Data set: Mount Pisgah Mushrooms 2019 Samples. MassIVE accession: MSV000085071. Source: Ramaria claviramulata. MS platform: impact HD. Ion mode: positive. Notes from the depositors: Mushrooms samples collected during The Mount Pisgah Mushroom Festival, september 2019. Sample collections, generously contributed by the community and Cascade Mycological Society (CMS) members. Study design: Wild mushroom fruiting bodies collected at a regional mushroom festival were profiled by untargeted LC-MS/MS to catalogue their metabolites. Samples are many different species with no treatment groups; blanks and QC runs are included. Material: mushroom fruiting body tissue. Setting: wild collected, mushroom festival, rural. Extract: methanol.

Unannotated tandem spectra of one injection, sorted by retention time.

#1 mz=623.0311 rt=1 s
strong (>30%): 623.0311 540.0039 477.9843
medium (5-30%): 558.0154 541.0065 475.9886 457.9777 455.9829 415.9655 413.9708 393.9644 351.9517 331.9447 289.9312
weak (<5%): 478.9885

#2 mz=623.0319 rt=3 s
strong (>30%): 623.0312 540.0041
medium (5-30%): 558.0145 541.0064 477.9845 475.9879 455.9826 415.9656 413.9695 393.9639 351.9508 331.9436
weak (<5%): 457.9775 289.9306

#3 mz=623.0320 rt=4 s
strong (>30%): 623.0322 540.0040
medium (5-30%): 558.0159 541.0054 477.9850 475.9893 457.9790 455.9821 415.9671 413.9713 393.9637 351.9513 331.9433
weak (<5%): 478.9861 289.9330

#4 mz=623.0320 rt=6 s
strong (>30%): 623.0311 540.0037 477.9849
medium (5-30%): 558.0159 541.0072 475.9895 455.9845 415.9650 413.9709 393.9643 351.9517 331.9438
weak (<5%): 478.9811 457.9776

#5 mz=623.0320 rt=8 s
strong (>30%): 623.0316 540.0042 477.9860
medium (5-30%): 558.0157 541.0081 475.9897 455.9828 415.9650 413.9700 393.9649 351.9509 331.9442
weak (<5%): 478.9836 457.9794 289.9297

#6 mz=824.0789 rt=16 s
strong (>30%): 644.0110 203.0349
medium (5-30%): 205.0503 204.0409
weak (<5%): 645.0108

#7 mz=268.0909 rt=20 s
strong (>30%): 136.0376
medium (5-30%): 200.9912 182.9797 137.0253 136.9684 130.9806 119.0113 113.0529 84.9321

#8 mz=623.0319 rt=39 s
strong (>30%): 623.0322 540.0033
medium (5-30%): 558.0153 541.0069 477.9850 475.9897 455.9832 415.9662 413.9714 393.9638 351.9518 331.9447
weak (<5%): 457.9837

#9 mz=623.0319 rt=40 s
strong (>30%): 623.0315 540.0034 477.9863
medium (5-30%): 558.0147 541.0067 475.9894 457.9781 455.9828 415.9664 413.9713 393.9632 351.9521 331.9446
weak (<5%): 478.9768 289.9321

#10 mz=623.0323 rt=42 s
strong (>30%): 623.0318 540.0034
medium (5-30%): 558.0148 541.0064 477.9859 475.9883 457.9774 455.9840 415.9651 413.9721 393.9632 331.9442
weak (<5%): 478.9834 351.9518 289.9325

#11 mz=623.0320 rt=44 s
strong (>30%): 623.0324 540.0039 477.9858
medium (5-30%): 558.0164 541.0048 475.9903 455.9834 415.9682 413.9706 393.9645 351.9508 331.9456 289.9336
weak (<5%): 457.9824

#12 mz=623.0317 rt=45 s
strong (>30%): 623.0315 540.0048
medium (5-30%): 558.0133 541.0056 477.9850 475.9875 457.9773 455.9832 415.9677 413.9724 393.9642 351.9520 331.9442 289.9319
weak (<5%): 373.9557

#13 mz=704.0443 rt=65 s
strong (>30%): 644.0090
medium (5-30%): 645.0085 622.0256 621.1276 602.0218 425.4521 290.9547

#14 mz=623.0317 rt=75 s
strong (>30%): 623.0314 540.0040 477.9850
medium (5-30%): 558.0140 541.0057 475.9898 455.9828 415.9679 413.9711 393.9644 351.9516 331.9435
weak (<5%): 457.9795 353.9454 289.9315

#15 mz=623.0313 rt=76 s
strong (>30%): 623.0320 540.0037
medium (5-30%): 558.0148 541.0059 477.9848 475.9891 455.9828 415.9682 413.9698 393.9634 351.9507 331.9431
weak (<5%): 478.9814 457.9763 289.9310

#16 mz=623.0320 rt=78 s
strong (>30%): 623.0317 540.0042
medium (5-30%): 558.0143 541.0066 477.9847 475.9897 455.9839 415.9680 413.9725 393.9638 351.9489 331.9454
weak (<5%): 478.9810 353.9456 289.9316

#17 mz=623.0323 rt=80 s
strong (>30%): 623.0320 540.0047
medium (5-30%): 558.0157 541.0067 477.9852 475.9901 455.9837 415.9659 413.9711 393.9633 351.9502 331.9440
weak (<5%): 478.9838 457.9794 373.9550 353.9477 289.9310

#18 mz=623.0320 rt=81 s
strong (>30%): 623.0321 540.0049 477.9847
medium (5-30%): 558.0139 541.0054 475.9893 455.9824 415.9659 413.9709 393.9638 351.9514 331.9435 289.9320
weak (<5%): 457.9799 373.9581 329.9491 291.9256

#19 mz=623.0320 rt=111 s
strong (>30%): 623.0314 540.0037 477.9854
medium (5-30%): 558.0150 541.0060 475.9883 457.9777 455.9831 415.9656 413.9676 393.9632 351.9513 331.9435
weak (<5%): 559.0165 291.9276 290.9160 289.9305

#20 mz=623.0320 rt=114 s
strong (>30%): 623.0312 540.0035
medium (5-30%): 558.0142 541.0058 477.9866 475.9899 455.9820 415.9657 413.9707 393.9631 351.9517 331.9448
weak (<5%): 457.9801 373.9551 353.9455 289.9317

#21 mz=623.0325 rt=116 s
strong (>30%): 623.0314 540.0036
medium (5-30%): 558.0160 541.0041 477.9853 475.9892 457.9785 455.9819 415.9654 413.9705 393.9641 351.9497 331.9438
weak (<5%): 289.9292

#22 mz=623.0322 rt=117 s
strong (>30%): 623.0323 540.0042
medium (5-30%): 558.0154 541.0074 477.9859 475.9899 457.9775 455.9830 415.9659 413.9692 393.9635 331.9454
weak (<5%): 351.9508

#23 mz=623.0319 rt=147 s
strong (>30%): 623.0323 540.0040 477.9856
medium (5-30%): 558.0147 541.0063 475.9907 455.9817 415.9689 413.9703 393.9636 331.9444
weak (<5%): 353.9468 351.9524 289.9296

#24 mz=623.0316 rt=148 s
strong (>30%): 623.0321 558.0162 540.0035 477.9857
medium (5-30%): 541.0073 475.9880 455.9829 415.9659 413.9712 393.9639 351.9511 331.9459 289.9300
weak (<5%): 457.9789 395.9586

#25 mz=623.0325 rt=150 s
strong (>30%): 623.0315 540.0043 477.9860
medium (5-30%): 558.0151 541.0080 475.9901 457.9788 455.9845 415.9664 413.9715 393.9631 351.9515 331.9441 289.9322
weak (<5%): 353.9468

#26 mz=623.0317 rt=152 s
strong (>30%): 623.0320 540.0040 477.9851
medium (5-30%): 558.0151 541.0084 475.9895 457.9757 455.9831 415.9655 413.9721 393.9633 351.9509 331.9440
weak (<5%): 353.9471 289.9336 269.9229

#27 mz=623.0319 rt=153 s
strong (>30%): 623.0316 540.0045 477.9864
medium (5-30%): 558.0160 541.0077 475.9902 457.9771 455.9827 415.9643 413.9705 393.9650 351.9520 331.9442 289.9335
weak (<5%): 353.9472

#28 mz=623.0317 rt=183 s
strong (>30%): 623.0317 540.0035 477.9850
medium (5-30%): 558.0144 541.0065 475.9908 457.9799 455.9832 415.9664 413.9716 393.9643 351.9512 331.9449

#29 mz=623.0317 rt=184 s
strong (>30%): 623.0314 540.0035 477.9849
medium (5-30%): 558.0146 541.0063 475.9879 457.9804 455.9822 415.9665 413.9711 393.9626 351.9510 331.9431 289.9314
weak (<5%): 395.9583 373.9583 353.9477

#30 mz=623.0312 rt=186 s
strong (>30%): 623.0321 540.0038 477.9858
medium (5-30%): 558.0157 541.0075 475.9890 455.9828 415.9665 413.9705 393.9638 351.9502 331.9462
weak (<5%): 559.0172 457.9781 373.9553 353.9466 289.9304 287.9353

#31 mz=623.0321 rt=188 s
strong (>30%): 623.0317 540.0041
medium (5-30%): 558.0135 541.0087 477.9850 475.9886 455.9829 415.9659 413.9694 393.9644 331.9449
weak (<5%): 457.9769 351.9501 291.9254 289.9310

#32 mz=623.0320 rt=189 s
strong (>30%): 623.0311 540.0029
medium (5-30%): 558.0149 541.0088 477.9865 475.9888 457.9792 455.9817 415.9669 413.9707 393.9622 351.9551 331.9438
weak (<5%): 289.9301

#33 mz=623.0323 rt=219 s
strong (>30%): 623.0317 540.0029 477.9858
medium (5-30%): 558.0154 541.0064 478.9830 475.9909 455.9830 415.9662 413.9696 393.9655 351.9524 331.9439 289.9327
weak (<5%): 457.9813 395.9623 353.9482 329.9491 291.9265 290.9175 269.9238

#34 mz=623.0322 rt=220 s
strong (>30%): 623.0312 540.0033
medium (5-30%): 558.0153 541.0071 477.9853 475.9893 455.9843 415.9675 413.9711 393.9635 351.9492 331.9432
weak (<5%): 457.9816 395.9604 373.9554 289.9331

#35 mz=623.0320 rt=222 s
strong (>30%): 623.0311 540.0036 477.9854
medium (5-30%): 558.0139 541.0049 475.9895 455.9822 415.9633 413.9709 393.9627 351.9512 331.9452 289.9317
weak (<5%): 457.9820

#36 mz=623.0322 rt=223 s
strong (>30%): 623.0320 540.0036 477.9858
medium (5-30%): 558.0142 541.0059 475.9900 457.9759 455.9830 415.9654 413.9718 393.9641 353.9472 351.9513 331.9448 289.9311
weak (<5%): 373.9565

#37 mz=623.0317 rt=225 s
strong (>30%): 623.0317 540.0042 477.9861
medium (5-30%): 558.0146 541.0056 475.9897 455.9847 415.9660 413.9705 393.9643 351.9518 331.9452
weak (<5%): 457.9785 395.9588 373.9563 289.9316

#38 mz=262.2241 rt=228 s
strong (>30%): 214.2001
medium (5-30%): 262.2238 215.2059 118.0609 88.0480
weak (<5%): 130.9784 122.0554 89.0496 74.0310

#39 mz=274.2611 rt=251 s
strong (>30%): 274.2611
medium (5-30%): 256.2493 106.0592 88.0471
weak (<5%): 257.2530 230.2307 212.2250 102.0643 89.0488 70.0348

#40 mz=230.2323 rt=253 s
strong (>30%): 230.2316 212.2214
weak (<5%): 213.2219 85.0749 84.9314
